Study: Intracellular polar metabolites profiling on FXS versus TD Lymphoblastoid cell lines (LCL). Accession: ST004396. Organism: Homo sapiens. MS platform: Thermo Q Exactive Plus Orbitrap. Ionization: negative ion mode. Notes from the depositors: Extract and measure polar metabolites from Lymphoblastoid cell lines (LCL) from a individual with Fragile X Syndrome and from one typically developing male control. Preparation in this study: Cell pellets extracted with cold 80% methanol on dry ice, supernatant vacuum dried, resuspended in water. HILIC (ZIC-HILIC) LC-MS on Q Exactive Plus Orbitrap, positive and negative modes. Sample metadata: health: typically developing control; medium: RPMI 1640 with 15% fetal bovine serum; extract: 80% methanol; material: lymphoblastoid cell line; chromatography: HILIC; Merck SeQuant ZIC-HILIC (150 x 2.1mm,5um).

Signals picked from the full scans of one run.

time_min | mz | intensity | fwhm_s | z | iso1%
0.13 | 106.040 | 5.6e6 | 7 | - | -
0.13 | 82.028 | 5.4e5 | 7 | - | -
0.25 | 166.053 | 5.8e5 | 6 | - | -
0.42 | 75.007 | 5.4e5 | 10 | - | -
0.45 | 82.028 | 7.7e5 | 16 | - | -
0.47 | 134.035 | 8.8e5 | 13 | - | -
0.47 | 157.051 | 7.4e5 | 22 | - | -
0.47 | 136.051 | 6.9e5 | 9 | - | -
0.47 | 133.051 | 6.6e5 | 28 | - | -
0.47 | 107.043 | 6.2e5 | 26 | - | -
0.47 | 147.067 | 4.6e5 | 19 | - | -
0.52 | 106.040 | 4.6e6 | 6 | - | -
0.55 | 166.053 | 6.2e5 | 35 | - | -
0.64 | 82.028 | 9.3e5 | 12 | 1 | 4
0.67 | 106.040 | 9.5e6 | 7 | - | -
0.67 | 83.024 | 3.3e6 | 19 | 1 | 3
0.67 | 145.051 | 1.8e6 | 25 | 1 | 8
0.67 | 91.029 | 1.2e6 | 20 | - | -
0.67 | 134.035 | 9.1e5 | 15 | 1 | 6
0.67 | 131.035 | 8.3e5 | 25 | 1 | 7
0.67 | 136.051 | 6.4e5 | 28 | 1 | 6
0.67 | 118.040 | 5.6e5 | 42 | 1 | 5
0.67 | 122.035 | 5.4e5 | 16 | - | -
0.67 | 82.040 | 5.0e5 | 16 | - | -
0.67 | 86.023 | 4.8e5 | 26 | - | -
0.74 | 91.029 | 7.7e5 | 9 | - | -
0.84 | 129.091 | 9.3e5 | 47 | - | -
0.89 | 106.040 | 5.8e6 | 7 | - | -
0.91 | 91.029 | 8.0e5 | 13 | - | -
0.91 | 82.028 | 7.7e5 | 19 | 1 | 6
0.91 | 75.007 | 5.7e5 | 19 | - | -
1.18 | 83.024 | 2.6e6 | 19 | - | -
1.18 | 82.028 | 8.1e5 | 13 | 1 | 4
1.18 | 92.024 | 6.9e5 | 16 | - | -
1.18 | 136.051 | 6.0e5 | 13 | 1 | 7
1.18 | 75.007 | 5.8e5 | 12 | - | -
1.20 | 106.040 | 7.1e6 | 25 | 1 | 7
1.20 | 107.035 | 3.1e6 | 13 | - | -
1.20 | 91.029 | 9.3e5 | 15 | - | -
1.20 | 121.028 | 7.0e5 | 68 | - | -
1.20 | 134.035 | 6.6e5 | 13 | - | -
1.20 | 118.040 | 4.8e5 | 7 | - | -
1.27 | 166.053 | 6.6e5 | 26 | - | -
1.44 | 82.028 | 6.2e5 | 10 | - | -
1.47 | 134.035 | 5.4e5 | 9 | - | -
1.49 | 75.007 | 5.5e5 | 7 | - | -
1.56 | 166.054 | 6.8e5 | 26 | - | -
1.59 | 91.029 | 8.4e5 | 15 | 1 | 6
1.61 | 106.040 | 7.5e6 | 13 | - | -
1.61 | 92.024 | 5.9e5 | 68 | - | -
1.61 | 136.051 | 5.2e5 | 20 | - | -
1.61 | 150.066 | 4.5e5 | 59 | 1 | 9
1.71 | 75.007 | 5.2e5 | 95 | - | -
1.86 | 485.283 | 5.0e6 | 9 | 1 | 32
1.86 | 885.552 | 1.0e6 | 10 | 1 | 66
1.86 | 473.283 | 9.8e5 | 9 | 1 | 32
1.86 | 339.200 | 1.1e6 | 10 | - | -
1.88 | 265.148 | 1.1e7 | 7 | 1 | 12
1.88 | 311.169 | 8.2e6 | 9 | 1 | 19
1.88 | 325.185 | 4.9e6 | 10 | 1 | 21
1.90 | 297.153 | 4.8e6 | 8 | 1 | 17
1.93 | 283.265 | 1.5e7 | 9 | 1 | 19
1.93 | 281.249 | 1.0e6 | 13 | 1 | 24
1.93 | 255.233 | 1.8e7 | 9 | 1 | 17
1.93 | 447.135 | 2.2e6 | 8 | 1 | 20
1.93 | 536.506 | 7.3e5 | 10 | 1 | 38
1.95 | 269.132 | 1.1e6 | 7 | 1 | 17
1.95 | 297.244 | 9.9e5 | 9 | 1 | 21
1.96 | 311.187 | 6.6e6 | 8 | 1 | 19
1.96 | 248.080 | 1.7e6 | 9 | 2 | 27
1.96 | 269.213 | 8.6e5 | 8 | 1 | 18
1.98 | 227.202 | 3.8e6 | 9 | 1 | 16
1.98 | 336.328 | 1.4e6 | 10 | 1 | 25
1.98 | 293.176 | 3.9e6 | 9 | 1 | 19
1.98 | 299.260 | 7.4e5 | 9 | 1 | 20
2.00 | 374.245 | 1.7e6 | 9 | 1 | 23
2.00 | 91.029 | 8.2e5 | 40 | - | -
2.00 | 136.051 | 5.2e5 | 30 | - | -
2.00 | 271.156 | 4.9e5 | 10 | 1 | 17
2.00 | 168.989 | 4.8e5 | 7 | - | -
2.00 | 309.171 | 6.4e6 | 9 | 1 | 20
2.00 | 221.155 | 1.4e6 | 10 | 1 | 15
2.00 | 325.166 | 7.7e5 | 14 | 1 | 18
2.02 | 199.170 | 1.5e6 | 10 | 1 | 14
2.02 | 411.240 | 1.4e6 | 9 | 1 | 24
2.02 | 263.166 | 8.2e5 | 7 | 1 | 18
2.02 | 299.202 | 7.7e5 | 9 | 1 | 21
2.02 | 274.049 | 5.8e5 | 8 | 2 | 30
2.02 | 313.239 | 5.8e5 | 10 | 1 | 19
2.02 | 820.574 | 5.3e5 | 29 | - | -
2.02 | 205.159 | 5.1e5 | 17 | 1 | 16
2.02 | 297.171 | 4.9e5 | 11 | 1 | 18
2.02 | 271.228 | 4.5e5 | 9 | 1 | 17
2.02 | 265.158 | 4.4e5 | 7 | - | -
2.03 | 269.140 | 1.4e6 | 10 | 1 | 13
2.03 | 549.105 | 5.7e5 | 7 | 1 | 27
2.05 | 401.088 | 7.7e5 | 8 | 1 | 25
2.05 | 427.234 | 1.3e6 | 9 | 1 | 24
2.07 | 211.134 | 6.8e5 | 10 | 1 | 12
2.07 | 265.181 | 4.9e5 | 11 | - | -
2.08 | 327.182 | 1.1e6 | 9 | 1 | 19
2.08 | 315.254 | 5.2e5 | 9 | 1 | 22
2.12 | 171.138 | 8.7e5 | 11 | 1 | 11
2.12 | 253.145 | 8.5e5 | 7 | 1 | 15
2.12 | 209.094 | 6.3e5 | 7 | - | -
2.12 | 329.191 | 2.5e6 | 7 | 1 | 16
2.14 | 157.123 | 7.0e6 | 325 | - | -
2.17 | 155.107 | 6.3e5 | 26 | - | -
2.19 | 192.048 | 6.3e5 | 9 | - | -
2.19 | 333.092 | 5.7e5 | 7 | 1 | 18
2.21 | 143.107 | 1.3e6 | 16 | 1 | 8
2.26 | 211.097 | 1.3e6 | 10 | 1 | 11
2.26 | 213.113 | 1.3e6 | 7 | 1 | 12
2.26 | 167.107 | 7.5e5 | 7 | 1 | 10
2.27 | 307.113 | 3.4e6 | 7 | 1 | 16
2.29 | 199.116 | 5.8e5 | 12 | 1 | 8
2.31 | 242.176 | 3.0e6 | 7 | 1 | 13
2.36 | 171.102 | 6.3e5 | 17 | 1 | 10
2.38 | 207.012 | 6.1e5 | 7 | - | -
2.39 | 228.160 | 7.0e5 | 5 | 1 | 11
2.39 | 333.092 | 6.1e5 | 6 | 1 | 19
2.39 | 373.151 | 4.9e5 | 5 | 1 | 20
2.41 | 129.091 | 2.5e6 | 16 | 1 | 8
2.41 | 185.027 | 1.2e6 | 7 | 1 | 9
2.41 | 237.124 | 7.7e5 | 18 | 1 | 13
2.41 | 285.127 | 3.2e6 | 6 | 1 | 14
2.41 | 603.263 | 6.1e5 | 6 | - | -
2.43 | 129.055 | 1.4e6 | 7 | 1 | 8
2.43 | 163.061 | 9.3e5 | 9 | - | -
2.43 | 149.060 | 6.6e5 | 7 | - | -
2.43 | 157.086 | 5.7e5 | 7 | - | -
2.43 | 185.081 | 4.9e5 | 7 | 1 | 9
2.43 | 297.135 | 3.2e7 | 5 | 1 | 17
2.43 | 526.166 | 2.6e6 | 4 | 1 | 30
2.43 | 343.140 | 1.2e6 | 5 | 1 | 20
2.43 | 273.128 | 7.2e5 | 4 | 1 | 12
2.43 | 333.112 | 6.5e5 | 5 | 1 | 17
2.43 | 415.068 | 6.3e5 | 4 | 1 | 22
2.43 | 556.234 | 5.0e5 | 4 | 1 | 28
2.45 | 115.075 | 4.1e6 | 158 | 1 | 7
2.45 | 213.964 | 1.2e6 | 9 | 1 | 8
2.50 | 136.048 | 5.8e5 | 22 | - | -
2.55 | 135.044 | 6.0e6 | 23 | - | -
2.55 | 357.062 | 5.9e5 | 13 | 1 | 21
2.57 | 166.054 | 6.3e5 | 52 | - | -
2.60 | 171.011 | 1.3e6 | 12 | 1 | 8
2.62 | 192.066 | 2.2e6 | 26 | 1 | 10
2.65 | 149.000 | 6.4e5 | 12 | - | -
2.77 | 106.040 | 6.7e6 | 68 | - | -
2.79 | 91.029 | 7.3e5 | 14 | - | -
2.79 | 166.054 | 6.8e5 | 17 | - | -
2.84 | 94.979 | 8.2e5 | 71 | - | -
2.86 | 91.029 | 7.1e5 | 6 | - | -
2.96 | 98.948 | 2.4e6 | 7 | - | -
2.96 | 100.945 | 7.5e5 | 7 | - | -
2.98 | 101.060 | 1.5e6 | 29 | - | -
3.01 | 149.000 | 9.9e5 | 17 | - | -
3.03 | 106.040 | 8.4e6 | 13 | - | -
3.03 | 109.040 | 2.1e6 | 101 | - | -
3.03 | 190.054 | 1.6e6 | 29 | 1 | 14
3.03 | 91.029 | 9.9e5 | 7 | 1 | 7
3.03 | 82.028 | 9.3e5 | 87 | 1 | 5
3.03 | 134.035 | 8.5e5 | 224 | - | -
3.03 | 92.024 | 8.3e5 | 106 | - | -
3.03 | 150.066 | 6.3e5 | 100 | - | -
3.03 | 136.051 | 6.1e5 | 80 | - | -
3.03 | 105.045 | 5.5e5 | 172 | - | -
3.03 | 86.023 | 4.3e5 | 248 | - | -
3.06 | 178.050 | 5.0e5 | 25 | 1 | 10
3.11 | 121.028 | 1.2e6 | 182 | 1 | 8
3.15 | 135.011 | 1.1e6 | 13 | - | -
3.15 | 91.029 | 7.3e5 | 12 | - | -
3.15 | 353.049 | 5.8e5 | 13 | 1 | 21
3.25 | 166.053 | 7.6e5 | 6 | - | -
3.30 | 176.038 | 1.3e6 | 23 | - | -
3.32 | 166.053 | 8.4e5 | 7 | - | -
3.35 | 106.040 | 7.1e6 | 17 | - | -
3.35 | 91.029 | 8.6e5 | 10 | - | -
3.37 | 83.024 | 2.2e6 | 15 | - | -
3.37 | 75.007 | 5.0e5 | 20 | - | -
3.44 | 106.040 | 6.0e6 | 9 | - | -
3.47 | 166.053 | 8.0e5 | 6 | - | -
3.52 | 129.055 | 4.3e5 | 26 | - | -
3.57 | 91.029 | 8.7e5 | 10 | - | -
3.57 | 75.007 | 5.1e5 | 9 | - | -
3.59 | 137.035 | 4.8e5 | 29 | 1 | 7
3.64 | 87.044 | 7.2e5 | 13 | - | -
3.64 | 75.007 | 5.1e5 | 12 | - | -
3.71 | 106.040 | 6.7e6 | 9 | - | -
3.71 | 91.029 | 7.9e5 | 9 | 1 | 6
3.71 | 133.991 | 6.6e5 | 13 | - | -
3.88 | 166.053 | 9.1e5 | 32 | - | -
3.90 | 75.007 | 4.8e5 | 9 | - | -
3.95 | 136.990 | 5.6e5 | 10 | - | -
3.98 | 106.040 | 6.9e6 | 6 | - | -
3.98 | 93.033 | 1.3e6 | 12 | - | -
3.98 | 82.028 | 9.4e5 | 12 | - | -
3.98 | 91.029 | 9.0e5 | 15 | - | -
3.98 | 136.051 | 5.8e5 | 17 | - | -
4.03 | 94.979 | 9.7e5 | 67 | - | -
4.17 | 93.033 | 1.3e6 | 10 | - | -
4.17 | 91.029 | 1.0e6 | 7 | - | -
4.17 | 136.051 | 6.8e5 | 9 | - | -
4.17 | 122.035 | 6.5e5 | 46 | - | -
4.17 | 99.019 | 5.8e5 | 14 | - | -
4.17 | 143.107 | 5.4e5 | 10 | - | -
4.17 | 82.040 | 5.2e5 | 75 | - | -
4.17 | 108.019 | 4.7e5 | 32 | - | -
4.19 | 178.050 | 5.3e5 | 17 | - | -
4.22 | 441.210 | 3.9e6 | 17 | - | -
4.24 | 132.056 | 2.0e6 | 17 | - | -
4.24 | 118.040 | 6.5e5 | 13 | - | -
4.24 | 87.007 | 5.9e5 | 13 | - | -
4.24 | 442.214 | 8.1e5 | 17 | - | -
4.26 | 220.101 | 5.3e7 | 20 | 1 | 10
4.31 | 82.028 | 6.0e5 | 9 | - | -
4.38 | 439.213 | 9.9e5 | 14 | 1 | 23
4.38 | 110.975 | 4.6e5 | 13 | - | -
4.43 | 73.028 | 8.2e5 | 20 | 1 | 5
4.45 | 218.103 | 1.1e7 | 19 | 1 | 11
4.45 | 84.008 | 4.9e5 | 14 | - | -
4.48 | 106.040 | 8.4e6 | 53 | - | -
4.48 | 83.024 | 2.7e6 | 110 | - | -
4.48 | 109.040 | 1.9e6 | 13 | 1 | 6
4.48 | 91.029 | 8.9e5 | 35 | - | -
4.48 | 82.029 | 8.7e5 | 20 | - | -
4.48 | 437.215 | 8.5e5 | 12 | 1 | 22
4.48 | 92.024 | 6.7e5 | 27 | - | -
4.50 | 94.979 | 1.1e6 | 13 | - | -
4.50 | 166.054 | 7.2e5 | 26 | - | -
4.55 | 307.113 | 1.7e6 | 23 | 1 | 17
4.57 | 82.953 | 2.0e6 | 6 | - | -
4.62 | 94.979 | 1.1e6 | 7 | - | -
4.62 | 84.950 | 8.0e5 | 10 | - | -
4.62 | 112.050 | 6.0e5 | 19 | - | -
4.62 | 136.051 | 4.5e5 | 4 | - | -
4.65 | 109.040 | 1.7e6 | 10 | - | -
4.65 | 166.054 | 8.2e5 | 13 | - | -
4.65 | 130.040 | 5.0e5 | 53 | - | -
4.67 | 130.050 | 6.8e5 | 14 | 1 | 6
4.69 | 181.050 | 1.2e6 | 16 | 1 | 11
4.69 | 166.017 | 9.6e5 | 17 | 1 | 5
4.74 | 143.107 | 5.7e5 | 36 | - | -
4.79 | 196.028 | 6.4e5 | 13 | - | -
4.81 | 164.071 | 1.5e6 | 15 | 1 | 9
4.81 | 94.989 | 6.3e5 | 16 | - | -
4.81 | 136.051 | 4.6e5 | 12 | - | -
4.89 | 93.033 | 1.3e6 | 12 | - | -
4.91 | 109.040 | 1.6e6 | 20 | - | -
4.91 | 84.008 | 4.8e5 | 26 | - | -
4.91 | 136.051 | 4.4e5 | 6 | - | -
4.94 | 166.054 | 9.0e5 | 13 | - | -
4.96 | 129.091 | 1.4e6 | 76 | - | -
5.01 | 160.061 | 1.4e6 | 9 | - | -
5.01 | 166.054 | 1.0e6 | 4 | - | -
5.01 | 136.051 | 5.3e5 | 6 | - | -
5.06 | 89.023 | 5.5e7 | 6 | - | -
5.06 | 94.979 | 1.6e6 | 28 | - | -
5.06 | 91.039 | 5.2e5 | 25 | - | -
5.06 | 84.008 | 4.9e5 | 9 | - | -
5.08 | 93.033 | 1.2e6 | 4 | - | -
5.11 | 82.029 | 9.9e5 | 33 | - | -
5.11 | 166.054 | 9.3e5 | 6 | - | -
5.13 | 109.040 | 1.9e6 | 9 | - | -
5.13 | 130.086 | 1.3e6 | 6 | - | -
5.13 | 89.020 | 5.6e5 | 7 | - | -
5.15 | 90.026 | 2.9e6 | 16 | - | -
5.15 | 187.041 | 2.4e6 | 12 | 1 | 6
5.15 | 121.028 | 7.2e5 | 13 | - | -
5.15 | 186.045 | 6.2e5 | 10 | - | -
5.18 | 146.045 | 5.6e5 | 13 | - | -
5.20 | 89.023 | 8.0e7 | 12 | 1 | 0
5.20 | 107.035 | 4.0e6 | 101 | - | -
5.20 | 132.056 | 2.1e6 | 49 | - | -
5.20 | 145.051 | 1.8e6 | 91 | - | -
5.20 | 131.035 | 9.1e5 | 32 | 1 | 7
5.20 | 157.051 | 7.0e5 | 68 | 1 | 7
5.20 | 118.040 | 6.2e5 | 17 | - | -
5.20 | 120.056 | 6.2e5 | 14 | - | -
5.20 | 133.051 | 6.1e5 | 29 | - | -
5.20 | 73.028 | 5.7e5 | 10 | - | -
5.20 | 105.045 | 5.7e5 | 78 | - | -
5.20 | 186.078 | 5.5e5 | 68 | - | -
5.20 | 150.066 | 5.5e5 | 36 | - | -
5.20 | 159.067 | 5.1e5 | 92 | 1 | 10
5.23 | 123.044 | 1.1e6 | 20 | - | -
5.27 | 84.008 | 4.6e5 | 10 | - | -
5.30 | 115.075 | 3.3e6 | 113 | - | -
5.30 | 166.054 | 8.2e5 | 6 | - | -
5.30 | 73.028 | 6.4e5 | 9 | - | -
5.30 | 143.107 | 5.9e5 | 7 | - | -
5.35 | 89.023 | 2.1e7 | 6 | - | -
5.35 | 146.965 | 3.7e6 | 16 | - | -
5.35 | 241.899 | 5.1e5 | 3 | - | -
5.37 | 106.040 | 8.1e6 | 19 | - | -
5.37 | 209.949 | 2.2e6 | 9 | 1 | 12
5.37 | 132.056 | 2.0e6 | 19 | - | -
5.37 | 109.040 | 1.9e6 | 9 | - | -
5.37 | 129.091 | 1.4e6 | 27 | - | -
5.37 | 91.029 | 9.7e5 | 77 | - | -
5.37 | 92.024 | 8.4e5 | 26 | 1 | 5
5.37 | 134.035 | 7.3e5 | 19 | 1 | 9
5.37 | 107.024 | 4.9e5 | 19 | - | -
5.37 | 84.008 | 4.7e5 | 9 | - | -
5.39 | 93.033 | 1.3e6 | 12 | - | -
5.39 | 243.899 | 4.6e5 | 6 | - | -
5.47 | 94.979 | 1.4e6 | 10 | - | -
5.47 | 93.033 | 1.2e6 | 4 | - | -
5.47 | 121.028 | 7.2e5 | 17 | - | -
5.49 | 82.028 | 8.0e5 | 17 | - | -
5.51 | 129.038 | 4.5e6 | 6 | - | -
5.51 | 213.013 | 1.2e6 | 11 | 1 | 6
5.51 | 217.083 | 8.9e5 | 16 | - | -
5.51 | 136.051 | 6.9e5 | 7 | - | -
5.51 | 128.029 | 5.1e5 | 10 | - | -
5.54 | 89.023 | 1.1e7 | 14 | - | -
5.54 | 109.040 | 1.9e6 | 10 | - | -
5.54 | 111.019 | 5.9e5 | 9 | - | -
5.54 | 82.040 | 5.5e5 | 36 | - | -
5.54 | 98.023 | 4.4e5 | 293 | - | -
5.54 | 107.043 | 4.4e5 | 55 | - | -
5.59 | 128.034 | 9.6e7 | 13 | - | -
5.59 | 130.086 | 3.7e6 | 20 | 1 | 7
5.59 | 93.033 | 1.3e6 | 6 | - | -
5.59 | 257.078 | 9.7e5 | 10 | 1 | 11
5.59 | 130.038 | 5.3e5 | 13 | - | -
5.61 | 279.060 | 1.6e6 | 13 | - | -
5.63 | 128.038 | 4.6e5 | 9 | - | -
5.66 | 150.016 | 5.2e5 | 21 | - | -
5.68 | 93.033 | 1.3e6 | 22 | - | -
5.70 | 126.904 | 1.3e6 | 13 | - | -
5.70 | 73.028 | 6.3e5 | 98 | - | -
5.70 | 84.008 | 5.4e5 | 123 | - | -
5.73 | 106.040 | 5.8e6 | 10 | - | -
5.73 | 83.024 | 1.5e6 | 42 | - | -
5.73 | 82.028 | 7.7e5 | 12 | - | -
5.75 | 166.053 | 8.0e5 | 23 | - | -
5.75 | 148.043 | 6.3e5 | 13 | - | -
5.82 | 106.040 | 6.6e6 | 25 | - | -
5.82 | 132.056 | 1.9e6 | 42 | - | -
5.82 | 109.039 | 1.8e6 | 90 | - | -
5.82 | 118.040 | 5.7e5 | 36 | - | -
5.82 | 136.051 | 5.1e5 | 22 | - | -
5.82 | 105.045 | 4.5e5 | 14 | - | -
5.87 | 89.023 | 7.9e6 | 19 | - | -
5.87 | 74.023 | 4.3e5 | 30 | - | -
5.90 | 98.023 | 6.7e5 | 26 | 1 | 5
5.92 | 146.045 | 1.3e7 | 15 | 1 | 5
5.92 | 116.034 | 9.1e5 | 16 | 1 | 6
5.94 | 130.086 | 8.2e5 | 7 | - | -
5.99 | 189.040 | 4.3e5 | 15 | 1 | 9
6.02 | 143.107 | 6.0e5 | 126 | - | -
6.04 | 129.091 | 1.4e6 | 35 | - | -
6.07 | 130.086 | 6.8e5 | 19 | - | -
6.11 | 136.051 | 4.4e5 | 7 | - | -
6.14 | 166.053 | 9.7e5 | 23 | - | -
6.16 | 89.023 | 6.8e6 | 23 | - | -
6.16 | 75.007 | 4.6e5 | 65 | - | -
6.19 | 170.996 | 8.2e5 | 15 | 1 | 4
6.19 | 171.066 | 6.6e5 | 33 | 1 | 10
6.26 | 115.075 | 3.2e6 | 18 | - | -
6.28 | 151.025 | 2.6e6 | 15 | 1 | 6
6.36 | 130.086 | 5.4e5 | 9 | - | -
6.38 | 82.028 | 5.6e5 | 12 | - | -
6.41 | 116.071 | 1.3e6 | 15 | 1 | 6
6.43 | 136.051 | 6.0e5 | 10 | - | -
6.43 | 152.995 | 5.6e5 | 13 | - | -
6.43 | 121.040 | 4.5e5 | 108 | - | -
6.53 | 106.040 | 6.4e6 | 14 | - | -
6.53 | 107.035 | 3.8e6 | 16 | - | -
6.53 | 121.051 | 6.4e5 | 16 | - | -
6.53 | 136.051 | 6.4e5 | 6 | - | -
6.53 | 122.035 | 6.0e5 | 16 | - | -
6.53 | 130.040 | 4.7e5 | 14 | - | -
6.55 | 82.028 | 6.6e5 | 12 | - | -
6.62 | 94.979 | 2.2e6 | 107 | - | -
6.65 | 114.055 | 1.0e7 | 14 | 1 | 6
6.67 | 128.009 | 7.1e5 | 11 | - | -
6.67 | 82.028 | 4.8e5 | 16 | - | -
6.69 | 149.044 | 4.4e5 | 17 | - | -
6.72 | 89.023 | 5.5e6 | 4 | - | -
6.74 | 180.066 | 1.7e6 | 13 | 1 | 10
6.74 | 151.060 | 6.3e5 | 13 | 1 | 5
6.89 | 170.996 | 2.9e6 | 12 | 1 | 3
6.96 | 89.023 | 4.9e6 | 12 | - | -
6.98 | 111.019 | 8.5e5 | 9 | - | -
7.03 | 75.007 | 4.7e5 | 48 | - | -
7.08 | 129.091 | 1.4e6 | 74 | - | -
7.10 | 135.029 | 2.2e7 | 13 | 1 | 4
7.10 | 89.023 | 5.2e6 | 4 | - | -
7.10 | 287.052 | 2.8e6 | 14 | 1 | 12
7.10 | 93.033 | 1.2e6 | 7 | - | -
7.10 | 111.019 | 1.1e6 | 10 | 1 | 4
7.10 | 367.106 | 6.3e5 | 12 | 1 | 13
7.10 | 315.094 | 6.3e5 | 10 | 1 | 14
7.10 | 73.028 | 4.7e5 | 30 | - | -
7.11 | 323.079 | 1.1e6 | 11 | 1 | 11
7.13 | 166.053 | 6.3e5 | 16 | - | -
7.13 | 82.028 | 5.6e5 | 15 | - | -
7.15 | 132.867 | 5.6e5 | 6 | - | -
